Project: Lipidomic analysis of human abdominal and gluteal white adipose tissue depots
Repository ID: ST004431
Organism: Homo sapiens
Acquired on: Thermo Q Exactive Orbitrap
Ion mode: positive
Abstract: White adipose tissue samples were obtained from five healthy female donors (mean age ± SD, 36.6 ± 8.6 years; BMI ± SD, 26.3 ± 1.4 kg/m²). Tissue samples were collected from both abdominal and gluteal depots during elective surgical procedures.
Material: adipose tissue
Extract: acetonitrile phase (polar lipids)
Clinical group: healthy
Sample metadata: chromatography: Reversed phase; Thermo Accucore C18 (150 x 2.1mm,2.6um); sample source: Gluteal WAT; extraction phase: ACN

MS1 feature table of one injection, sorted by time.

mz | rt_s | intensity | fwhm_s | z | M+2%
580.9198 | 11 | 2.2e4 | 32 | - | -
626.5373 | 14 | 2.0e4 | 35 | - | -
296.8646 | 16 | 1.7e4 | 32 | - | -
549.3811 | 19 | 2.5e4 | 32 | - | -
624.9457 | 24 | 2.2e4 | 32 | - | -
258.9082 | 24 | 2.0e4 | 14 | - | -
284.1698 | 24 | 1.8e4 | 24 | - | -
507.1391 | 24 | 1.8e4 | 22 | - | -
475.3111 | 24 | 1.7e4 | 13 | - | -
311.2951 | 27 | 2.3e4 | 19 | - | -
343.2488 | 27 | 1.6e4 | 16 | - | -
423.2756 | 33 | 2.1e4 | 22 | - | -
430.3902 | 33 | 1.7e4 | 22 | - | -
672.5272 | 35 | 2.1e4 | 16 | - | -
590.4276 | 35 | 2.1e4 | 27 | - | -
346.0105 | 35 | 1.9e4 | 11 | - | -
425.3677 | 38 | 3.0e4 | 16 | - | -
258.2067 | 46 | 5.5e5 | 13 | - | -
488.8737 | 46 | 4.5e5 | 10 | - | -
645.4217 | 46 | 3.8e5 | 13 | - | -
327.2016 | 46 | 3.6e5 | 10 | - | -
294.9393 | 46 | 3.5e5 | 10 | - | -
302.2329 | 46 | 2.2e5 | 37 | - | -
608.3858 | 46 | 2.2e5 | 13 | - | -
288.2175 | 46 | 2.0e5 | 26 | - | -
272.2223 | 48 | 4.7e5 | 10 | - | -
498.9019 | 48 | 3.3e5 | 13 | - | -
611.3911 | 48 | 2.6e5 | 13 | - | -
286.2020 | 48 | 1.3e5 | 16 | - | -
318.1529 | 51 | 3.9e5 | 10 | - | -
260.1859 | 51 | 3.9e5 | 13 | - | -
358.2591 | 51 | 3.8e5 | 10 | - | -
296.1860 | 51 | 3.5e5 | 13 | - | -
513.3413 | 51 | 1.8e5 | 10 | - | -
378.9012 | 51 | 1.3e5 | 16 | - | -
309.2278 | 53 | 4.1e5 | 16 | - | -
838.5435 | 53 | 3.8e5 | 16 | - | -
314.2330 | 53 | 3.7e5 | 16 | - | -
261.2224 | 53 | 3.3e5 | 8 | - | -
271.1520 | 53 | 1.9e5 | 16 | - | -
315.1788 | 53 | 1.6e5 | 13 | - | -
344.2209 | 56 | 3.8e5 | 13 | - | -
267.1578 | 56 | 1.9e5 | 18 | - | -
304.8962 | 56 | 1.3e5 | 102 | - | -
724.5114 | 56 | 1.2e5 | 16 | - | -
996.6014 | 59 | 4.1e5 | 22 | 1 | 22
491.7969 | 59 | 3.2e5 | 22 | 1 | -
380.2802 | 59 | 3.1e5 | 11 | - | -
478.3536 | 59 | 2.9e5 | 11 | - | -
520.8177 | 59 | 2.2e5 | 22 | 2 | -
295.1966 | 59 | 2.1e5 | 22 | - | -
356.9102 | 59 | 1.8e5 | 433 | - | -
412.7680 | 59 | 1.4e5 | 13 | - | -
868.5540 | 59 | 1.3e5 | 19 | - | -
269.1752 | 59 | 1.1e5 | 30 | - | -
570.8260 | 59 | 1.1e5 | 27 | - | -
298.2381 | 61 | 2.4e5 | 13 | - | -
273.1843 | 61 | 2.2e5 | 29 | - | -
456.7941 | 61 | 2.2e5 | 24 | 2 | -
513.8098 | 61 | 2.2e5 | 19 | - | -
294.8790 | 61 | 1.7e5 | 150 | - | -
293.1734 | 61 | 1.5e5 | 22 | - | -
297.2063 | 61 | 1.4e5 | 16 | - | -
299.1838 | 61 | 1.4e5 | 11 | - | -
265.1801 | 61 | 1.3e5 | 24 | - | -
307.1892 | 61 | 9.7e4 | 30 | - | -
346.2593 | 61 | 7.1e4 | 16 | - | -
277.1780 | 64 | 5.7e5 | 11 | - | -
255.1959 | 64 | 5.2e5 | 16 | - | -
300.2537 | 64 | 4.4e5 | 16 | - | -
463.8023 | 64 | 4.4e5 | 22 | 2 | -
452.3380 | 64 | 4.1e5 | 11 | 1 | -
483.3413 | 64 | 3.7e5 | 11 | 2 | -
505.3540 | 64 | 3.5e5 | 11 | - | -
286.2382 | 64 | 2.9e5 | 40 | - | -
266.1749 | 64 | 2.6e5 | 11 | - | -
281.2114 | 64 | 2.4e5 | 22 | - | -
277.1437 | 64 | 2.1e5 | 13 | - | -
332.8720 | 64 | 2.0e5 | 22 | 3 | -
311.2220 | 64 | 2.0e5 | 35 | - | -
313.2376 | 64 | 2.0e5 | 16 | - | -
255.1593 | 64 | 1.7e5 | 22 | - | -
527.3672 | 64 | 1.7e5 | 19 | - | -
768.5378 | 64 | 1.6e5 | 27 | 1 | -
319.2266 | 64 | 1.6e5 | 22 | - | -
342.2641 | 64 | 1.4e5 | 24 | - | -
316.2485 | 64 | 1.4e5 | 24 | - | -
271.1902 | 64 | 1.2e5 | 29 | - | -
280.1857 | 64 | 1.2e5 | 16 | - | -
302.2695 | 64 | 1.2e5 | 22 | - | -
335.2204 | 64 | 1.1e5 | 30 | - | -
321.2049 | 64 | 1.0e5 | 22 | - | -
416.7585 | 64 | 1.0e5 | 24 | - | -
447.7886 | 64 | 9.9e4 | 19 | - | -
400.3068 | 64 | 9.0e4 | 22 | - | -
362.2904 | 64 | 8.9e4 | 30 | - | -
417.3012 | 67 | 5.4e5 | 11 | 2 | -
439.3148 | 67 | 5.1e5 | 11 | 2 | -
294.8615 | 67 | 4.6e5 | 19 | - | -
343.2959 | 67 | 4.5e5 | 27 | - | -
